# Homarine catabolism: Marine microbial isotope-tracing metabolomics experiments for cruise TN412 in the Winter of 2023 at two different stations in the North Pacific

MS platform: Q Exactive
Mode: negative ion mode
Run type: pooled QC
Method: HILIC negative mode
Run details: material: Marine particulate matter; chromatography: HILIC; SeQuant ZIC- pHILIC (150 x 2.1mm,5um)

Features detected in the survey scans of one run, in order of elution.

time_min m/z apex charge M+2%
24.05 185.046 6.7e4 - -
24.05 244.084 6.6e4 - -
24.05 184.072 6.6e4 - -
24.05 122.071 6.3e4 - -
24.05 96.027 6.0e4 - -
24.05 158.046 5.9e4 - -
24.05 198.052 5.9e4 - -
24.05 126.066 5.6e4 - -
24.05 233.068 5.6e4 - -
24.05 178.073 5.5e4 - -
24.05 237.063 4.5e4 - -
24.06 85.028 1.0e5 - -
24.06 164.082 9.2e4 - -
24.06 129.055 8.0e4 - -
24.06 78.918 7.7e4 - -
24.06 218.068 7.0e4 - -
24.06 106.016 6.0e4 - -
24.06 95.060 5.5e4 - -
24.06 145.040 5.3e4 - -
24.08 124.039 8.1e4 - -
24.08 109.015 4.7e4 - -
24.08 96.959 4.5e4 - -
24.09 149.054 8.6e4 - -
24.11 214.081 1.7e5 - -
24.11 227.057 5.4e4 - -
24.13 126.019 1.7e5 - -
24.13 77.013 7.7e4 - -
24.13 108.039 7.0e4 - -
24.13 159.040 4.7e4 - -
24.14 61.988 7.7e4 - -
24.14 206.057 6.4e4 - -
24.16 87.019 1.5e5 - -
24.19 141.001 1.4e5 - -
24.19 332.901 1.2e5 - -
24.20 73.028 2.7e5 - -
24.20 61.017 1.8e5 - -
24.20 210.059 1.7e5 - -
24.20 63.999 9.1e4 - -
24.20 344.878 9.0e4 - -
24.22 61.998 1.6e5 - -
24.22 266.929 1.4e5 - -
24.23 158.008 2.7e5 - -
24.23 177.041 1.8e5 - -
24.23 165.041 1.6e5 - -
24.26 200.957 1.3e5 - -
24.26 180.077 1.3e5 - -
24.28 128.034 1.6e5 - -
24.28 115.050 1.3e5 - -
24.30 115.039 2.1e5 - -
24.30 69.016 1.5e5 - -
24.34 124.039 2.0e5 - -
24.34 92.049 1.9e5 - -
24.34 226.922 1.6e5 - -
24.37 121.029 2.7e5 - -
24.39 168.961 2.2e5 - -
24.40 102.989 1.9e5 - -
24.43 273.926 2.0e5 - -
24.46 711.434 2.7e5 - -
24.46 124.086 2.1e5 - -
24.48 402.372 2.7e5 - -
24.48 214.080 1.8e5 - -
24.49 102.019 2.6e5 - -
24.51 774.750 2.5e5 - -
24.55 91.021 2.8e5 - -
24.55 823.409 2.3e5 - -
24.55 112.003 1.8e5 - -
24.57 313.918 2.7e5 - -
24.57 213.073 2.7e5 - -
24.57 85.040 2.5e5 - -
24.57 226.919 2.3e5 - -
24.58 878.210 2.6e5 - -
24.58 155.964 2.3e5 - -
24.58 237.932 2.0e5 - -
24.61 81.990 2.7e5 - -
24.64 124.971 2.8e5 - -
24.64 561.319 2.7e5 - -
24.64 485.854 2.7e5 - -
24.64 131.035 2.6e5 - -
24.66 82.974 2.4e5 - -
24.72 878.209 2.8e5 - -
24.72 61.017 2.4e5 - -
24.75 82.040 2.7e5 - -
24.75 85.040 2.2e5 - -
24.75 214.081 2.0e5 - -
24.76 91.021 2.0e5 - -
24.82 221.068 1.6e5 - -
24.84 97.003 1.5e5 - -
24.87 84.008 2.8e5 - -
24.87 98.035 2.7e5 - -
24.87 101.035 2.0e5 - -
24.88 165.041 1.3e5 - -
24.88 92.032 1.0e5 - -
24.90 112.039 1.6e5 - -
24.90 96.056 9.7e4 - -
24.91 102.019 1.6e5 - -
24.91 94.004 1.5e5 - -
24.91 128.034 9.7e4 - -
24.91 99.027 7.5e4 - -
24.93 129.030 1.4e5 - -
24.93 157.051 1.2e5 - -
24.95 115.014 1.0e5 - -
24.95 96.019 8.2e4 - -
